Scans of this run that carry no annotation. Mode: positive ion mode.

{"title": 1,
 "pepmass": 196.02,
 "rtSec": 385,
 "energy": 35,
 "mz_array": [81.00,111.03,133.97,136.08,138.04,139.00,149.99,151.96,154.79,168.06,172.78,177.96],
 "intensity_array": [2.18,3.02,2.39,2.62,20.19,47.27,4.53,5.35,100.00,5.04,3.64,21.09]}

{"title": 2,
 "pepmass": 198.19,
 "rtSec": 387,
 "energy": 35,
 "mz_array": [66.84,68.91,78.89,80.88,82.93,85.86,92.86,94.88,96.97,99.92,106.93,110.97,114.04,121.08,124.96,128.03,163.05,180.11],
 "intensity_array": [20.40,54.79,22.53,54.15,100.00,17.88,35.96,54.54,87.21,30.03,67.33,37.45,40.67,45.53,26.32,25.17,18.97,27.56]}

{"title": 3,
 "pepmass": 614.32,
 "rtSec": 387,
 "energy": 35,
 "mz_array": [226.93,279.14,305.61,307.48,308.24,375.87,443.44,509.27,511.48,551.45,567.85,568.80,572.75,578.76,585.14,587.08,596.37,597.13],
 "intensity_array": [19.17,30.00,42.07,93.36,84.96,28.22,90.33,22.99,34.13,13.78,21.09,51.61,39.18,44.46,100.00,66.99,26.54,56.93]}

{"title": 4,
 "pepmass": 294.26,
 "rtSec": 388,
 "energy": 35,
 "mz_array": [249.01,253.00,253.89,276.00],
 "intensity_array": [100.00,6.07,2.35,7.39]}

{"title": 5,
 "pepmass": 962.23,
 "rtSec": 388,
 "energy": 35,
 "mz_array": [877.75,939.27],
 "intensity_array": [20.41,100.00]}

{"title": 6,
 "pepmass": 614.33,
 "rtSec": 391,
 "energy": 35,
 "mz_array": [220.85,278.65,307.66,327.41,349.57,357.31,399.29,452.15,521.81,561.31,569.30,573.78,585.09,589.96,596.94,597.76,602.70,614.64],
 "intensity_array": [34.86,20.57,100.00,15.45,14.49,17.43,54.30,14.95,21.74,54.69,22.38,19.36,13.56,83.50,95.51,17.83,58.01,13.55]}

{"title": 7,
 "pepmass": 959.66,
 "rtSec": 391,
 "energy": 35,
 "mz_array": [883.57],
 "intensity_array": [100.00]}

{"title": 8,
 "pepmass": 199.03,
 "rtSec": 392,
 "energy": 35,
 "mz_array": [68.95,78.90,80.86,82.95,83.94,92.95,94.92,96.97,99.98,106.86,111.01,113.92,120.97,124.95,127.99,157.96,162.98,181.04],
 "intensity_array": [50.44,24.80,43.80,91.60,17.05,33.96,41.99,100.00,28.61,52.83,57.91,32.50,39.04,19.48,27.42,61.82,28.54,59.18]}

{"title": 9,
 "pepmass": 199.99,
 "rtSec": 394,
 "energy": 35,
 "mz_array": [158.83,182.12],
 "intensity_array": [100.00,3.11]}

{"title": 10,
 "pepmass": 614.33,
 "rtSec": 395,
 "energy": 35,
 "mz_array": [206.03,258.92,306.18,306.96,309.47,358.97,422.25,455.33,488.06,515.66,552.65,573.84,576.06,577.82,584.11,596.25,599.66],
 "intensity_array": [13.96,9.44,46.56,25.81,32.20,26.64,56.05,21.01,28.56,49.34,17.71,67.29,43.29,39.62,63.23,100.00,6.29]}

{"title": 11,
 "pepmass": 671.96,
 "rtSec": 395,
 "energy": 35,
 "mz_array": [277.12,455.36,559.16,567.20,627.87,630.83,654.26,655.78],
 "intensity_array": [100.00,29.98,32.01,43.85,20.00,88.48,54.35,98.49]}

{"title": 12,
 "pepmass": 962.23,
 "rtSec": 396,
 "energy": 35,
 "mz_array": [916.16,944.10,946.72],
 "intensity_array": [64.45,100.00,46.90]}

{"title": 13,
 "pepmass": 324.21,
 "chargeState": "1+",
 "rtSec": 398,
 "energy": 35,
 "mz_array": [212.00,268.18],
 "intensity_array": [3.51,100.00]}

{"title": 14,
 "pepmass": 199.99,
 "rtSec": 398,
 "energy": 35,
 "mz_array": [158.83,182.07],
 "intensity_array": [100.00,3.00]}

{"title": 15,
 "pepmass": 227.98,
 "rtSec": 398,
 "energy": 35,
 "mz_array": [186.82,210.02],
 "intensity_array": [100.00,3.96]}

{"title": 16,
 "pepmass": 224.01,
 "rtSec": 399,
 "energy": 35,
 "mz_array": [131.98,178.02,180.04,182.93,195.99,200.85,205.96,207.03,208.06,209.83],
 "intensity_array": [3.26,3.01,3.11,100.00,10.05,6.27,14.69,20.20,11.74,2.33]}

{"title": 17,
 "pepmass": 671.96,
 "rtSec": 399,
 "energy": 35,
 "mz_array": [284.13,372.11,418.79,497.55,567.01,591.30,625.62,627.97,655.51,658.18],
 "intensity_array": [13.34,24.11,12.54,21.57,35.01,10.22,29.83,31.84,100.00,12.78]}

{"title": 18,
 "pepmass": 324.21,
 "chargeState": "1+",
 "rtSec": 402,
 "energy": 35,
 "mz_array": [212.10,268.15],
 "intensity_array": [3.18,100.00]}

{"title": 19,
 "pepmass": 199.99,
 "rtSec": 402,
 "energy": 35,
 "mz_array": [158.84,182.01],
 "intensity_array": [100.00,2.57]}

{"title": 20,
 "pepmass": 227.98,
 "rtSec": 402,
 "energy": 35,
 "mz_array": [186.93,209.05,209.96],
 "intensity_array": [100.00,2.32,4.76]}

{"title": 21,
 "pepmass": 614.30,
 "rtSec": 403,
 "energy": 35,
 "mz_array": [269.18,349.39,358.13,380.67,381.30,413.89,456.11,521.18,526.22,564.72,568.73,570.89,573.70,596.79,597.40],
 "intensity_array": [26.83,34.94,64.99,15.11,83.30,47.07,28.49,37.67,100.00,95.17,29.30,21.53,17.65,55.13,64.89]}

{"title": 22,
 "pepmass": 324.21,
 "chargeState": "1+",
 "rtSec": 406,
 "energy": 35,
 "mz_array": [212.05,268.14],
 "intensity_array": [3.08,100.00]}

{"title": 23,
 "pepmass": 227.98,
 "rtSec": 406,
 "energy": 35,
 "mz_array": [186.83,204.72,210.10],
 "intensity_array": [100.00,2.14,4.15]}

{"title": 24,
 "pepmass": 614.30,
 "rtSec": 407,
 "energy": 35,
 "mz_array": [287.25,307.14,341.37,388.79,415.52,416.49,476.94,499.12,534.05,540.75,556.19,568.15,569.18,572.85,578.26,591.94,597.02,613.91],
 "intensity_array": [16.31,56.10,24.76,27.03,9.81,29.15,49.27,19.86,20.53,77.44,27.08,96.19,17.13,15.43,28.22,26.98,100.00,33.94]}

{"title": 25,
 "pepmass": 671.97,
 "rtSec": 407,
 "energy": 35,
 "mz_array": [214.94,254.82,429.78,581.90,599.29,619.62,626.03,627.25,628.09,633.40,652.66,653.78,654.62,655.49],
 "intensity_array": [26.10,43.41,69.97,99.95,100.00,38.67,21.92,51.27,84.81,21.91,39.31,26.10,68.36,79.05]}

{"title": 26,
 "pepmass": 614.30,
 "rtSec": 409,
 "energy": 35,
 "mz_array": [314.99,415.38,454.96,476.85,539.36,540.32,568.98,570.85,573.12,595.89,597.43,605.63],
 "intensity_array": [14.36,9.66,35.11,17.35,9.69,9.04,22.31,16.30,25.37,27.49,100.00,31.03]}

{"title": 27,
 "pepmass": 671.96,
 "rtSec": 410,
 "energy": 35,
 "mz_array": [397.13,498.99,595.36,613.19,625.37,626.03,626.88,628.69,629.89,630.62,636.08,648.72,654.23,655.22],
 "intensity_array": [47.73,33.74,43.68,56.15,22.72,10.30,19.86,85.16,10.44,22.96,28.64,24.05,28.61,100.00]}

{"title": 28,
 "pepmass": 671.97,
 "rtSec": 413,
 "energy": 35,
 "mz_array": [315.85,475.89,523.21,573.36,579.55,627.86,630.60,633.50,640.99,652.70,653.88,654.82],
 "intensity_array": [9.57,20.07,36.77,13.96,14.55,13.22,100.00,17.13,10.57,19.71,61.77,21.51]}

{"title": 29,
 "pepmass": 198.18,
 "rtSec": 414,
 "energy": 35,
 "mz_array": [68.91,71.94,78.88,80.90,82.92,85.94,92.94,94.96,96.86,99.88,107.00,110.96,114.01,120.97,124.99,128.00,156.25,180.07],
 "intensity_array": [42.72,20.68,18.57,53.96,100.00,22.57,40.72,39.53,79.49,35.33,53.47,40.33,32.30,60.45,18.63,37.06,23.85,29.13]}

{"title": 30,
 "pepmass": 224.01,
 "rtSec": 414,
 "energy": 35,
 "mz_array": [152.02,164.12,178.06,181.63,182.86,187.74,191.99,195.07,196.18,200.83,205.25,206.05,207.02,208.06],
 "intensity_array": [2.42,2.36,5.39,4.24,100.00,3.00,2.14,2.07,4.38,8.36,3.49,16.08,19.58,24.13]}

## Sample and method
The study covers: Daucus carota, Capsicum annuum, Malus pumila, Brassica oleracea var. italica
Instrument: LTQ-FT (Thermo Fisher Scientific)
Sample: isolate: KDRI2022_SE62_KP011; tissue: peeled fruit; organism: Citrus sinensis
Data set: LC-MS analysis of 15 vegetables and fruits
